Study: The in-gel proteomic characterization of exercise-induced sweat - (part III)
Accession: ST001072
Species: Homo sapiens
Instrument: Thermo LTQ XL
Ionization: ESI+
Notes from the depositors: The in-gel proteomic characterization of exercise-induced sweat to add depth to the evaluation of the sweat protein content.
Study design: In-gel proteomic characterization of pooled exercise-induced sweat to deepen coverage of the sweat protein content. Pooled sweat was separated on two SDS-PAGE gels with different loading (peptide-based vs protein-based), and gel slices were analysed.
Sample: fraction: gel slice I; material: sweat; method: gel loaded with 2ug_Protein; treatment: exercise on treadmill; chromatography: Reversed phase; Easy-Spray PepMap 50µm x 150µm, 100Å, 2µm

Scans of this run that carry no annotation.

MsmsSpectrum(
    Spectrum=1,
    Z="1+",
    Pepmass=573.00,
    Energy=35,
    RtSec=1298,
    peak_list=[(339.00, 3), (382.94, 27), (441.93, 4), (459.09, 100), (475.06, 3)]
)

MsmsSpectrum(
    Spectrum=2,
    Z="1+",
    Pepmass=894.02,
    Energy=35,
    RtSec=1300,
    peak_list=[(465.32, 13), (471.18, 13), (472.08, 15), (472.99, 32), (473.95, 33), (796.14, 22), (829.83, 15), (840.10, 20), (857.50, 11), (858.79, 26), (859.79, 13), (875.77, 100), (876.69, 42), (880.44, 11)]
)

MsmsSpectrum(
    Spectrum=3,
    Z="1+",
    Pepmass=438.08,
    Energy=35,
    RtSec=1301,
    peak_list=[(178.09, 3), (208.06, 4), (210.00, 68), (226.07, 13), (228.29, 2), (394.23, 2), (400.95, 3), (402.17, 6), (410.46, 4), (419.38, 54), (420.15, 100), (421.16, 10), (428.31, 4), (429.20, 2)]
)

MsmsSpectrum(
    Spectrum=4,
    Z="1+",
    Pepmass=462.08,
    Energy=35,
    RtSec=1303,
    peak_list=[(178.01, 16), (251.31, 2), (426.40, 2), (427.32, 16), (428.15, 24), (444.07, 26), (445.09, 100)]
)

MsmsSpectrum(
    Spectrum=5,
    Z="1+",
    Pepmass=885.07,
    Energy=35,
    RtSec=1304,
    peak_list=[(445.18, 13), (446.14, 8), (462.22, 9), (463.49, 19), (464.17, 34), (465.14, 30), (513.39, 100), (572.61, 10), (673.86, 16), (863.87, 13), (864.97, 39), (866.51, 27), (867.72, 56), (869.92, 13)]
)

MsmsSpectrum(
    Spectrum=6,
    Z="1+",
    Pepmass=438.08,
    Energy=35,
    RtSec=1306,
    peak_list=[(208.05, 5), (210.06, 45), (211.06, 6), (224.08, 4), (226.06, 8), (306.94, 2), (323.24, 3), (365.88, 3), (377.29, 2), (401.11, 3), (402.27, 4), (419.37, 40), (420.08, 100), (421.23, 11)]
)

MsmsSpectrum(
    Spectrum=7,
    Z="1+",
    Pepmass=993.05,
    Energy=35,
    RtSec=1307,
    peak_list=[(521.96, 24), (590.67, 29), (620.76, 35), (695.78, 31), (791.10, 32), (864.55, 90), (915.09, 24), (928.17, 27), (944.23, 23), (948.61, 71), (964.78, 28), (973.24, 44), (974.71, 77), (975.65, 100)]
)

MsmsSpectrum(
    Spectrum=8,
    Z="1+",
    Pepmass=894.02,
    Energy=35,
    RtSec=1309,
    peak_list=[(296.89, 13), (339.09, 6), (356.04, 5), (429.76, 19), (472.08, 4), (473.40, 9), (474.02, 100), (747.71, 3), (772.84, 6), (840.43, 12), (841.29, 3), (876.39, 13), (877.18, 8), (878.08, 3)]
)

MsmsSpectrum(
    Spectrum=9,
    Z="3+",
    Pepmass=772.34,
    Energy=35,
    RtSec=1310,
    peak_list=[(576.31, 3), (647.37, 4), (673.94, 4), (679.97, 100), (756.18, 31), (791.73, 8), (805.46, 5), (835.22, 18), (870.81, 13), (906.29, 8), (1019.42, 11)]
)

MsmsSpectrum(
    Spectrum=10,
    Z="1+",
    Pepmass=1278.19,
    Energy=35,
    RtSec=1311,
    peak_list=[(560.51, 21), (769.32, 37), (812.76, 30), (888.70, 34), (990.91, 21), (1004.80, 23), (1091.06, 59), (1163.44, 54), (1165.50, 31), (1199.53, 26), (1243.06, 66), (1257.85, 68), (1260.38, 85), (1261.02, 100)]
)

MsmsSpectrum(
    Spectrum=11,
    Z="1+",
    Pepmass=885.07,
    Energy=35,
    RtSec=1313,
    peak_list=[(445.23, 17), (447.14, 11), (462.23, 13), (464.05, 35), (465.14, 34), (513.55, 100), (572.39, 8), (674.14, 10), (823.61, 8), (863.69, 11), (864.78, 32), (866.38, 16), (867.47, 26), (871.11, 10)]
)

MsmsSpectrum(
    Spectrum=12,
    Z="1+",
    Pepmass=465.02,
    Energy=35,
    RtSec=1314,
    peak_list=[(445.15, 100), (447.01, 27), (447.99, 7)]
)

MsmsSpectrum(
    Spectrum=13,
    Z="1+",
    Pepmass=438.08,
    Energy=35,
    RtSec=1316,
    peak_list=[(180.04, 3), (208.16, 2), (209.97, 49), (210.89, 3), (211.86, 4), (226.13, 16), (346.23, 3), (401.15, 5), (402.12, 3), (403.25, 3), (419.24, 41), (420.14, 100), (421.05, 7), (429.75, 2)]
)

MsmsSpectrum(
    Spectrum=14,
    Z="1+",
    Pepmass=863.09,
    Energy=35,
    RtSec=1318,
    peak_list=[(441.31, 33), (442.34, 24), (443.13, 32), (651.08, 79), (652.03, 100), (770.86, 19), (801.80, 17), (826.11, 33), (835.80, 19), (841.51, 18), (844.58, 80), (845.61, 69), (849.71, 16), (850.81, 17)]
)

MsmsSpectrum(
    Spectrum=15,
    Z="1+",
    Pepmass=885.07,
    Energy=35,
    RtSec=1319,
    peak_list=[(445.15, 23), (446.05, 10), (447.08, 8), (462.07, 10), (463.09, 13), (464.16, 22), (465.05, 24), (513.48, 100), (860.72, 8), (864.15, 18), (864.98, 21), (866.49, 15), (867.90, 25), (870.09, 9)]
)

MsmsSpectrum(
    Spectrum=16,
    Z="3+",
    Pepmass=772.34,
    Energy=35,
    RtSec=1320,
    peak_list=[(647.45, 4), (674.02, 8), (679.82, 100), (681.09, 3), (754.28, 4), (755.92, 30), (756.79, 7), (791.34, 5), (805.59, 5), (835.07, 14), (870.52, 9), (906.18, 7), (1019.16, 8), (1019.87, 4)]
)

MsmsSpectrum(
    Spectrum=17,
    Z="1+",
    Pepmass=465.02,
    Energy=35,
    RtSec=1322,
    peak_list=[(445.10, 100), (446.28, 4), (447.08, 27), (448.04, 7)]
)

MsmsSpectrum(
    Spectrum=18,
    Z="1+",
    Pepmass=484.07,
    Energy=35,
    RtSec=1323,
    peak_list=[(200.12, 22), (231.96, 25), (234.05, 15), (258.07, 18), (273.04, 22), (307.06, 22), (323.06, 60), (334.12, 15), (368.06, 15), (377.14, 37), (393.10, 48), (425.21, 23), (466.30, 36), (467.13, 100)]
)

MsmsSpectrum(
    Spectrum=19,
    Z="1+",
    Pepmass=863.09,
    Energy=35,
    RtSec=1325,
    peak_list=[(440.24, 28), (441.47, 51), (442.57, 27), (473.39, 27), (602.27, 30), (619.40, 34), (651.22, 68), (652.05, 73), (770.55, 37), (827.05, 29), (832.80, 44), (844.40, 100), (845.46, 94), (846.56, 30)]
)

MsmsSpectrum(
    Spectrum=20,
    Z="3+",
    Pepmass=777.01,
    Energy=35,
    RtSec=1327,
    peak_list=[(647.44, 4), (678.63, 4), (684.60, 100), (734.48, 2), (763.24, 31), (798.79, 8), (805.33, 3), (842.28, 15), (877.75, 11), (913.37, 7), (1026.38, 12)]
)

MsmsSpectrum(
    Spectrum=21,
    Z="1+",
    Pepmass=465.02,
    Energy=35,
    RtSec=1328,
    peak_list=[(430.16, 2), (445.04, 100), (446.47, 7), (447.12, 27), (448.08, 8)]
)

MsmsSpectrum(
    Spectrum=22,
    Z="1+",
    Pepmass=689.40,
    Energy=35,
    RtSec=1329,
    peak_list=[(286.10, 19), (386.38, 19), (404.44, 44), (412.25, 32), (426.28, 16), (430.25, 25), (497.37, 25), (498.33, 18), (515.42, 35), (525.29, 77), (543.48, 36), (590.55, 28), (654.48, 28), (671.52, 100)]
)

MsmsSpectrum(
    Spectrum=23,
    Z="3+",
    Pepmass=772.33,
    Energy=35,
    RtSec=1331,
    peak_list=[(317.82, 27), (493.17, 24), (513.38, 66), (557.57, 27), (625.74, 20), (644.72, 19), (702.91, 21), (728.52, 21), (753.66, 100), (754.41, 97), (755.53, 92), (760.99, 36), (834.29, 19), (869.59, 20)]
)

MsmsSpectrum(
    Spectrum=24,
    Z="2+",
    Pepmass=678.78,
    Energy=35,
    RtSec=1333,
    peak_list=[(318.12, 13), (358.31, 15), (473.31, 20), (511.33, 12), (546.82, 41), (588.40, 30), (591.24, 16), (597.41, 12), (669.90, 21), (748.35, 100), (861.49, 78), (999.48, 14), (1021.49, 58), (1092.59, 87)]
)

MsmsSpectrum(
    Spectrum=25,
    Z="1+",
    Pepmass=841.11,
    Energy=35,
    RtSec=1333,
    peak_list=[(483.17, 10), (567.45, 12), (677.48, 11), (695.38, 37), (726.21, 11), (755.78, 11), (805.53, 13), (806.51, 23), (813.64, 12), (822.57, 31), (823.68, 100), (824.84, 23), (825.76, 12), (826.56, 20)]
)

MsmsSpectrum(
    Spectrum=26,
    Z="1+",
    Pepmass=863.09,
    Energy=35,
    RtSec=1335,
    peak_list=[(358.32, 35), (441.10, 60), (473.38, 47), (474.27, 39), (601.58, 33), (602.31, 28), (618.30, 30), (619.27, 48), (651.20, 55), (651.99, 55), (827.48, 41), (844.45, 100), (845.47, 97), (846.55, 27)]
)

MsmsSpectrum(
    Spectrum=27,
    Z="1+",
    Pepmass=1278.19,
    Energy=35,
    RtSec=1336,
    peak_list=[(613.47, 15), (826.52, 18), (1066.30, 24), (1070.19, 23), (1072.76, 35), (1206.73, 13), (1211.81, 21), (1223.31, 56), (1227.36, 31), (1242.20, 65), (1248.39, 23), (1257.36, 100), (1259.50, 19), (1260.64, 22)]
)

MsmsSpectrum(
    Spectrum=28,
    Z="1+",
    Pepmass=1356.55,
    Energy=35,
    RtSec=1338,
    peak_list=[(473.32, 17), (748.28, 14), (861.56, 13), (999.40, 20), (1021.53, 12), (1078.53, 16), (1092.64, 18), (1095.45, 15), (1096.45, 14), (1113.57, 23), (1265.65, 30), (1321.70, 13), (1338.66, 100), (1339.73, 31)]
)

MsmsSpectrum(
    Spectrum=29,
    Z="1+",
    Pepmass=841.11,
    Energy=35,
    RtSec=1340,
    peak_list=[(483.18, 18), (504.66, 15), (567.37, 17), (575.41, 16), (695.58, 28), (709.02, 14), (713.54, 13), (805.67, 24), (806.48, 16), (822.24, 17), (823.43, 100), (824.47, 42), (825.98, 13), (827.59, 13)]
)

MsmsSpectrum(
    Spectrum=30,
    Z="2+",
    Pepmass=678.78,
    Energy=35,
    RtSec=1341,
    peak_list=[(318.17, 13), (358.27, 17), (473.35, 21), (546.78, 41), (588.31, 24), (591.32, 15), (609.27, 12), (669.91, 21), (748.44, 100), (861.50, 76), (999.38, 16), (1021.50, 57), (1092.56, 95), (1113.46, 12)]
)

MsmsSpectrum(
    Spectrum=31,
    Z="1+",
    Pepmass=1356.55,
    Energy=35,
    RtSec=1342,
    peak_list=[(473.32, 16), (884.36, 13), (981.43, 12), (999.48, 18), (1004.50, 16), (1021.54, 12), (1078.40, 14), (1092.72, 21), (1095.53, 14), (1113.51, 29), (1265.69, 35), (1321.67, 15), (1338.65, 100), (1339.76, 37)]
)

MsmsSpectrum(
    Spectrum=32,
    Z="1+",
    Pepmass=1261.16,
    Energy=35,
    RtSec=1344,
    peak_list=[(981.35, 24), (1011.05, 27), (1019.83, 35), (1057.25, 29), (1076.86, 21), (1158.48, 79), (1159.25, 35), (1182.80, 25), (1212.95, 23), (1227.05, 92), (1231.12, 38), (1241.30, 89), (1242.62, 100), (1246.39, 20)]
)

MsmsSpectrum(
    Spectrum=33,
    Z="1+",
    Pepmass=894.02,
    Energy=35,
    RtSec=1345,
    peak_list=[(452.21, 26), (470.04, 7), (473.10, 14), (474.18, 11), (502.29, 9), (605.29, 7), (615.34, 28), (633.40, 30), (651.29, 7), (765.53, 10), (858.77, 12), (875.71, 20), (876.56, 100), (877.36, 8)]
)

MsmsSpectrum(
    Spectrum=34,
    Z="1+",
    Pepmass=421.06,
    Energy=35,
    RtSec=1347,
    peak_list=[(178.05, 2), (209.98, 100), (403.17, 11), (404.05, 28)]
)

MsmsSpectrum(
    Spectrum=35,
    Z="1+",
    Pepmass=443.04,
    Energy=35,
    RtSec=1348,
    peak_list=[(156.01, 5), (178.06, 3), (200.03, 33), (232.02, 10), (234.11, 3), (264.92, 27), (265.96, 100), (323.03, 13), (336.11, 13), (384.13, 2), (425.28, 8), (426.13, 38)]
)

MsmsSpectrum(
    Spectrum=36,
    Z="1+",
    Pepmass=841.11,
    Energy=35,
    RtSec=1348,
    peak_list=[(483.24, 17), (567.45, 20), (575.37, 19), (695.55, 27), (713.62, 13), (747.81, 18), (806.40, 17), (810.20, 16), (819.00, 25), (821.00, 15), (822.48, 57), (823.50, 100), (824.54, 29), (828.81, 22)]
)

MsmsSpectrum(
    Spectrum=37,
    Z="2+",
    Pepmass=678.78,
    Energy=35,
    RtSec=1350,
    peak_list=[(247.03, 14), (358.43, 16), (473.42, 25), (546.78, 42), (588.28, 31), (591.42, 14), (609.33, 13), (661.42, 14), (669.87, 28), (748.44, 100), (861.66, 75), (999.47, 15), (1021.48, 59), (1092.53, 95)]
)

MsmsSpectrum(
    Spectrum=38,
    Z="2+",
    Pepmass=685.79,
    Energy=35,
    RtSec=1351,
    peak_list=[(318.14, 16), (358.26, 16), (473.29, 26), (553.89, 45), (588.48, 32), (591.26, 16), (668.14, 16), (676.97, 22), (748.42, 22), (762.40, 100), (861.59, 18), (875.60, 55), (1035.52, 60), (1106.56, 79)]
)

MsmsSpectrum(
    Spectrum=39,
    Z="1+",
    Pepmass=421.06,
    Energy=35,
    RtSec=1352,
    peak_list=[(178.14, 2), (210.07, 100), (403.08, 8), (404.04, 30)]
)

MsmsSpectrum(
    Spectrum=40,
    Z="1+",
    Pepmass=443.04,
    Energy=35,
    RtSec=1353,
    peak_list=[(156.00, 5), (178.10, 3), (200.06, 32), (232.01, 9), (234.14, 2), (265.02, 26), (266.03, 100), (323.07, 14), (336.13, 12), (384.19, 2), (425.28, 9), (426.08, 37)]
)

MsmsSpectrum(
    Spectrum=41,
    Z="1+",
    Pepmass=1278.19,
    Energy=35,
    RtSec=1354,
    peak_list=[(633.20, 24), (652.55, 28), (888.66, 40), (958.87, 49), (999.39, 55), (1169.97, 60), (1190.48, 45), (1211.96, 29), (1223.50, 73), (1226.83, 35), (1235.13, 45), (1242.27, 48), (1259.87, 100), (1261.02, 100)]
)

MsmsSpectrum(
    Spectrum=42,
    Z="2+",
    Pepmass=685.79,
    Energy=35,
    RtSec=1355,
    peak_list=[(246.99, 19), (318.09, 13), (539.40, 20), (553.85, 47), (557.55, 100), (591.28, 14), (609.01, 14), (667.66, 40), (668.51, 17), (748.41, 19), (762.48, 75), (875.54, 50), (1035.51, 42), (1106.57, 66)]
)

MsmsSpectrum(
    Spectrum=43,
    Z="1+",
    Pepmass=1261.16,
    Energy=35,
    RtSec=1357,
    peak_list=[(508.50, 16), (515.70, 15), (600.20, 16), (666.46, 19), (853.54, 26), (870.68, 33), (982.45, 100), (1019.53, 52), (1121.63, 45), (1138.60, 22), (1153.96, 25), (1196.55, 23), (1242.15, 66), (1243.19, 26)]
)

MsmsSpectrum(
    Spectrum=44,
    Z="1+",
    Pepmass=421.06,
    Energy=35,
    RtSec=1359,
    peak_list=[(210.04, 100), (403.16, 8), (404.06, 26)]
)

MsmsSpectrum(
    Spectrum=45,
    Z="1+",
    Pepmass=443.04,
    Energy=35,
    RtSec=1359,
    peak_list=[(155.99, 5), (178.13, 3), (200.03, 35), (231.97, 9), (234.01, 3), (264.99, 28), (265.99, 100), (323.08, 15), (336.09, 12), (384.06, 2), (425.37, 11), (426.11, 34)]
)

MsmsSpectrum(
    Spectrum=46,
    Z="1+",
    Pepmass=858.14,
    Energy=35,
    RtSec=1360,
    peak_list=[(704.99, 36), (765.35, 60), (766.06, 80), (780.25, 37), (811.69, 41), (822.70, 48), (832.53, 37), (836.22, 100), (837.70, 81), (839.01, 54), (839.88, 96), (840.63, 91), (841.31, 64), (843.45, 76)]
)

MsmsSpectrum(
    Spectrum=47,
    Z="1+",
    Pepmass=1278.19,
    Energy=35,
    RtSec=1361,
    peak_list=[(435.70, 19), (531.20, 29), (641.85, 18), (796.47, 16), (847.68, 14), (945.37, 20), (985.76, 28), (999.48, 18), (1057.59, 13), (1138.93, 16), (1192.57, 47), (1212.17, 15), (1218.36, 41), (1258.66, 100)]
)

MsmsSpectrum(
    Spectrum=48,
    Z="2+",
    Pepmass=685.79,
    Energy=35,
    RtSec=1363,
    peak_list=[(518.73, 20), (539.45, 18), (553.97, 58), (557.42, 100), (558.30, 19), (575.24, 20), (667.35, 29), (668.40, 51), (762.53, 98), (861.57, 28), (914.81, 22), (1013.50, 24), (1035.58, 45), (1106.40, 68)]
)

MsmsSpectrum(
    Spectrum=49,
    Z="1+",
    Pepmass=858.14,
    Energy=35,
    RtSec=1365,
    peak_list=[(710.63, 17), (765.86, 22), (787.88, 14), (791.34, 17), (793.54, 16), (814.55, 13), (815.56, 17), (828.20, 12), (833.77, 15), (837.73, 14), (839.49, 23), (840.47, 100), (841.53, 33), (844.24, 14)]
)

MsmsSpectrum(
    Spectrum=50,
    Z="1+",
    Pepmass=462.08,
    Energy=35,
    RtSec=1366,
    peak_list=[(178.14, 17), (251.32, 2), (427.00, 14), (428.07, 28), (444.08, 21), (445.09, 100)]
)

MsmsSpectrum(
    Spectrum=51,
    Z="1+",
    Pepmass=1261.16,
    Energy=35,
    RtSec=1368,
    peak_list=[(560.35, 62), (713.45, 27), (881.35, 26), (973.78, 92), (1019.72, 38), (1020.71, 31), (1055.10, 26), (1097.98, 31), (1117.32, 78), (1167.97, 57), (1173.28, 33), (1234.59, 86), (1238.67, 100), (1239.68, 36)]
)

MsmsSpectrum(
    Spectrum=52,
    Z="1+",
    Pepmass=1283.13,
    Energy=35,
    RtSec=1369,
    peak_list=[(554.08, 28), (619.47, 18), (862.74, 27), (927.57, 45), (974.95, 13), (1010.60, 17), (1016.87, 26), (1127.36, 37), (1150.43, 84), (1240.85, 15), (1242.84, 11), (1254.39, 42), (1266.83, 100), (1268.12, 11)]
)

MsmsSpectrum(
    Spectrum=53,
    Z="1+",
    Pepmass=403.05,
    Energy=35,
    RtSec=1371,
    peak_list=[(178.11, 3), (210.01, 100), (211.10, 6), (385.09, 4), (386.24, 7), (387.10, 2)]
)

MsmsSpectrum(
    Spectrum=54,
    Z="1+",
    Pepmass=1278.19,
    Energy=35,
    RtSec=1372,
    peak_list=[(430.36, 27), (582.28, 14), (925.43, 35), (930.39, 7), (947.87, 16), (978.75, 22), (1138.82, 100), (1163.44, 11), (1195.65, 61), (1213.96, 8), (1219.65, 15), (1234.62, 64), (1260.48, 72), (1261.23, 12)]
)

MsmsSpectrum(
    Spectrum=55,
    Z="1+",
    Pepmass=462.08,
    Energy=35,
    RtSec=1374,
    peak_list=[(178.05, 18), (250.80, 3), (426.54, 3), (427.25, 12), (428.12, 25), (444.09, 23), (445.10, 100)]
)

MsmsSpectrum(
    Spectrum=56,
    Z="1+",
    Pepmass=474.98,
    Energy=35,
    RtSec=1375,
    peak_list=[(263.91, 6), (266.00, 20), (295.88, 22), (296.96, 5), (297.97, 13), (338.90, 4), (365.88, 4), (398.87, 2), (429.90, 9), (431.00, 4), (439.07, 5), (440.09, 3), (457.17, 29), (458.06, 100)]
)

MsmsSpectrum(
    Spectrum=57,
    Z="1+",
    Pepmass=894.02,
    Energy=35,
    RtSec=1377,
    peak_list=[(452.23, 20), (471.15, 11), (472.06, 15), (473.10, 51), (474.14, 36), (587.62, 9), (615.19, 17), (633.43, 23), (851.61, 10), (858.54, 14), (859.35, 10), (870.29, 17), (875.65, 96), (876.53, 100)]
)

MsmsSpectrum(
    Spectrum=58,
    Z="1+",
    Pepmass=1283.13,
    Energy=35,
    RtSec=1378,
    peak_list=[(593.14, 33), (693.46, 63), (1112.27, 54), (1114.16, 90), (1138.66, 68), (1174.75, 33), (1218.73, 66), (1226.66, 68), (1228.78, 65), (1241.67, 56), (1245.58, 52), (1248.00, 49), (1266.74, 100), (1267.44, 46)]
)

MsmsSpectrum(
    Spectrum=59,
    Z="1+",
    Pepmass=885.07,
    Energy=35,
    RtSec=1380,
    peak_list=[(445.16, 27), (460.13, 12), (462.06, 17), (462.96, 16), (464.05, 62), (465.15, 53), (513.44, 100), (674.19, 19), (792.40, 10), (855.86, 10), (864.97, 54), (866.40, 18), (867.32, 26), (868.21, 18)]
)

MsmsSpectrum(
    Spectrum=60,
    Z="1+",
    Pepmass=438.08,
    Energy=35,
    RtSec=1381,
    peak_list=[(177.88, 6), (207.95, 6), (210.10, 56), (211.11, 5), (226.21, 13), (275.23, 6), (310.11, 4), (322.17, 13), (324.06, 5), (345.87, 7), (389.42, 4), (419.30, 32), (420.13, 100), (421.17, 20)]
)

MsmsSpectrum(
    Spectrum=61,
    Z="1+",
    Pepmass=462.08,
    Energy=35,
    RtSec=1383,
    peak_list=[(178.11, 20), (250.60, 2), (251.50, 3), (427.17, 12), (428.16, 30), (443.42, 3), (444.26, 29), (445.10, 100)]
)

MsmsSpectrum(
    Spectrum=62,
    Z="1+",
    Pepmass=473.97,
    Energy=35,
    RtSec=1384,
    peak_list=[(263.98, 4), (265.98, 19), (295.89, 19), (296.91, 5), (297.97, 12), (338.84, 3), (340.01, 2), (365.95, 3), (429.96, 6), (430.86, 4), (439.03, 5), (440.04, 3), (457.01, 21), (458.02, 100)]
)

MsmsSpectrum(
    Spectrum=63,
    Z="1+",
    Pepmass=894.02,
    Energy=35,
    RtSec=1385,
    peak_list=[(452.39, 18), (470.20, 14), (471.32, 17), (472.21, 13), (473.20, 42), (474.05, 43), (615.31, 20), (633.24, 28), (765.65, 13), (851.71, 20), (858.77, 18), (875.74, 100), (876.65, 89), (881.34, 12)]
)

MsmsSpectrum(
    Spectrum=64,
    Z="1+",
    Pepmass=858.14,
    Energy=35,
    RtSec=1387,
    peak_list=[(750.45, 20), (755.95, 47), (783.04, 31), (788.20, 22), (790.85, 25), (814.03, 24), (823.49, 29), (834.17, 29), (836.30, 43), (839.12, 100), (840.25, 63), (841.15, 47), (844.17, 39), (845.30, 64)]
)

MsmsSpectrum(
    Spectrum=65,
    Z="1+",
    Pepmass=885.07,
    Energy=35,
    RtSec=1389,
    peak_list=[(445.10, 9), (462.12, 8), (463.13, 11), (464.16, 26), (465.08, 21), (513.45, 100), (674.31, 9), (770.27, 8), (825.96, 10), (864.93, 35), (866.57, 22), (867.64, 10), (868.50, 9), (869.50, 11)]
)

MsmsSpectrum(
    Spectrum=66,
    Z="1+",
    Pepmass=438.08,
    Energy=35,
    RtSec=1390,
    peak_list=[(177.90, 5), (206.06, 5), (210.11, 50), (224.24, 4), (226.06, 6), (306.26, 5), (322.14, 11), (337.28, 5), (402.25, 9), (409.23, 5), (410.26, 6), (419.22, 41), (420.26, 100), (421.29, 7)]
)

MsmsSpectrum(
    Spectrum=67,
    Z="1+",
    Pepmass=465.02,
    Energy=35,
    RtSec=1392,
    peak_list=[(445.14, 100), (447.05, 20), (448.03, 6)]
)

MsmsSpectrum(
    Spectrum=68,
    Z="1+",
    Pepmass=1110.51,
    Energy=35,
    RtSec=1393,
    peak_list=[(495.56, 2), (513.47, 100), (1092.97, 2)]
)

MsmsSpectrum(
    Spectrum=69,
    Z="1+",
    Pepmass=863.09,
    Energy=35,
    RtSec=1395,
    peak_list=[(440.19, 18), (441.27, 60), (442.23, 19), (443.15, 14), (473.29, 10), (619.34, 13), (649.93, 10), (651.16, 89), (652.12, 100), (827.49, 15), (844.41, 34), (845.62, 49), (846.68, 22), (852.23, 10)]
)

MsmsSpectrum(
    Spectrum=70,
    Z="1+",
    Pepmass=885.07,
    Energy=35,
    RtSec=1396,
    peak_list=[(445.11, 17), (446.21, 14), (460.17, 10), (463.12, 12), (464.17, 50), (465.13, 37), (513.51, 100), (708.38, 16), (853.09, 11), (864.98, 32), (866.58, 25), (867.58, 30), (868.43, 16), (870.88, 12)]
)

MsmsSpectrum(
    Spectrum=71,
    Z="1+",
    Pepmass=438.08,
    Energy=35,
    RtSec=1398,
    peak_list=[(207.92, 6), (209.97, 42), (223.99, 4), (226.12, 11), (322.28, 20), (337.42, 4), (358.28, 4), (366.32, 6), (385.05, 4), (394.64, 5), (402.24, 13), (419.37, 59), (420.23, 100), (421.09, 4)]
)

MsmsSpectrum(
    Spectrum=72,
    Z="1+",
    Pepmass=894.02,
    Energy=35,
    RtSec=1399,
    peak_list=[(452.10, 14), (471.37, 10), (472.10, 19), (473.17, 39), (474.10, 37), (615.18, 13), (633.18, 8), (851.58, 14), (858.68, 18), (859.39, 7), (872.94, 7), (875.44, 47), (876.50, 100), (877.66, 27)]
)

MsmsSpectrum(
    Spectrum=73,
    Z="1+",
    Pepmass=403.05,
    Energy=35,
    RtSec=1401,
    peak_list=[(178.01, 3), (210.00, 100), (211.08, 7), (385.18, 3), (386.22, 6), (387.15, 3)]
)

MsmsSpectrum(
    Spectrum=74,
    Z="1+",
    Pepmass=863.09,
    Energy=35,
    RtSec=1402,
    peak_list=[(441.30, 71), (442.08, 31), (443.21, 21), (473.23, 20), (651.23, 100), (652.04, 86), (652.73, 32), (827.72, 16), (840.74, 18), (844.66, 49), (845.61, 37), (846.62, 28), (848.36, 30), (851.23, 17)]
)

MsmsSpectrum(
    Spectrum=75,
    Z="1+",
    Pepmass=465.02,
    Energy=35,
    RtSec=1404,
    peak_list=[(445.08, 100), (446.42, 3), (447.13, 20), (448.15, 6)]
)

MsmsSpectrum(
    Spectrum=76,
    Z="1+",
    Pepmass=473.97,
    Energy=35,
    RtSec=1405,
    peak_list=[(263.87, 5), (265.94, 18), (295.89, 19), (296.92, 5), (298.03, 11), (338.89, 3), (366.12, 2), (429.82, 9), (430.80, 5), (439.02, 5), (440.01, 3), (456.94, 20), (458.01, 100)]
)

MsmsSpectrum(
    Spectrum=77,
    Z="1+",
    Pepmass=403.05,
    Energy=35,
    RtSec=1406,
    peak_list=[(178.02, 3), (209.98, 100), (211.06, 6), (385.12, 4), (386.16, 6), (387.00, 3)]
)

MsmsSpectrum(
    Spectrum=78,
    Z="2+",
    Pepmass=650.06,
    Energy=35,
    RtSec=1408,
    peak_list=[(210.03, 5), (423.75, 12), (438.18, 6), (440.12, 100), (459.02, 4), (558.42, 6), (580.76, 9), (582.63, 6), (631.34, 14), (632.32, 12), (633.24, 18), (641.02, 11), (672.70, 6), (869.32, 8)]
)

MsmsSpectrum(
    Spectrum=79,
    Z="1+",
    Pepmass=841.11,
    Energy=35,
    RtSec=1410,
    peak_list=[(513.46, 40), (628.40, 32), (768.83, 28), (770.91, 85), (784.64, 35), (789.60, 43), (800.81, 25), (804.90, 26), (806.32, 26), (814.13, 40), (822.39, 41), (823.64, 100), (825.97, 34), (828.87, 52)]
)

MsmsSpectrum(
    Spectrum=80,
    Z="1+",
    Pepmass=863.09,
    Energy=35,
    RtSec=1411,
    peak_list=[(440.23, 25), (441.24, 76), (442.16, 20), (443.09, 26), (650.36, 19), (651.35, 100), (652.12, 80), (734.45, 11), (806.95, 23), (828.04, 27), (844.41, 24), (845.36, 73), (846.50, 24), (849.85, 11)]
)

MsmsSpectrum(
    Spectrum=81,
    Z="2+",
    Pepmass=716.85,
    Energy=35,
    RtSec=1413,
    peak_list=[(499.19, 21), (560.03, 22), (607.74, 22), (689.60, 36), (698.79, 52), (699.57, 59), (804.02, 24), (804.67, 81), (917.60, 45), (1004.58, 68), (1118.71, 100), (1231.79, 29), (1269.60, 33), (1286.79, 35)]
)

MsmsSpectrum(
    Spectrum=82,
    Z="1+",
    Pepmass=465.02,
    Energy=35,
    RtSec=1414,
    peak_list=[(445.13, 100), (446.44, 2), (447.07, 17), (448.00, 6)]
)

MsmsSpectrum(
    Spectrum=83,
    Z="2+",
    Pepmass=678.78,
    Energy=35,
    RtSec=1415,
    peak_list=[(405.40, 31), (473.24, 54), (569.41, 38), (588.30, 43), (593.07, 42), (630.22, 55), (660.44, 100), (661.62, 90), (662.49, 69), (748.47, 54), (861.38, 39), (1021.70, 54), (1092.55, 68), (1113.41, 31)]
)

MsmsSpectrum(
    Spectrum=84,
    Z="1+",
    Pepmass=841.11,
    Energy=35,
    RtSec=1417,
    peak_list=[(483.24, 26), (725.69, 25), (747.31, 25), (769.25, 23), (771.04, 23), (778.24, 42), (779.29, 23), (788.44, 43), (822.87, 99), (823.65, 100), (824.64, 36), (826.18, 56), (827.11, 50), (829.24, 23)]
)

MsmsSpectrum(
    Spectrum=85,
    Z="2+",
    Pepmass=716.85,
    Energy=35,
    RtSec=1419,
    peak_list=[(414.30, 17), (502.66, 28), (510.45, 19), (527.90, 24), (539.96, 50), (604.16, 22), (607.21, 17), (698.46, 21), (699.53, 100), (705.13, 16), (804.57, 62), (1004.58, 18), (1113.73, 17), (1118.83, 50)]
)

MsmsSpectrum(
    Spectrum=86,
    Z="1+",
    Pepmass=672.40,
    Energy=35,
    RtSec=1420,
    peak_list=[(212.24, 6), (255.13, 34), (270.18, 7), (272.15, 13), (368.34, 5), (385.33, 6), (472.47, 7), (593.43, 5), (619.53, 5), (628.53, 100), (637.53, 6), (642.49, 7), (654.53, 32), (655.57, 15)]
)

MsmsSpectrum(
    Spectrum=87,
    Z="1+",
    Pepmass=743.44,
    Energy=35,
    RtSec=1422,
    peak_list=[(254.25, 6), (255.18, 23), (272.17, 14), (320.15, 20), (337.10, 15), (436.17, 18), (454.28, 13), (472.41, 8), (664.54, 7), (681.46, 6), (699.50, 54), (713.61, 9), (725.55, 100), (726.64, 14)]
)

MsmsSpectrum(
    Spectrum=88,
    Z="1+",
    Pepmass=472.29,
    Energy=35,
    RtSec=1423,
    peak_list=[(140.12, 7), (158.14, 8), (175.11, 17), (212.12, 12), (230.17, 3), (255.08, 100), (272.19, 38), (280.24, 5), (393.45, 2), (436.32, 4), (437.27, 3), (442.40, 17), (454.36, 15), (455.36, 7)]
)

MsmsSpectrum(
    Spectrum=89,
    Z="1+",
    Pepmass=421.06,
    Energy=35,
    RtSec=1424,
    peak_list=[(178.03, 2), (209.96, 100), (403.18, 11), (404.04, 29)]
)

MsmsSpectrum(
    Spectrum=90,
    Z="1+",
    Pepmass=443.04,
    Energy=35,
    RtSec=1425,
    peak_list=[(156.05, 6), (178.00, 3), (199.98, 34), (232.02, 10), (234.21, 2), (264.99, 24), (265.96, 100), (323.13, 13), (336.16, 11), (384.09, 2), (425.33, 11), (426.09, 37)]
)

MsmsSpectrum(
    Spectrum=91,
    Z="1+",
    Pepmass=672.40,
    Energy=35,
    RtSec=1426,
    peak_list=[(212.07, 5), (255.15, 39), (270.08, 8), (272.10, 12), (368.37, 5), (385.34, 5), (472.37, 5), (593.56, 4), (610.43, 5), (628.49, 100), (637.48, 7), (642.54, 7), (654.54, 31), (655.54, 16)]
)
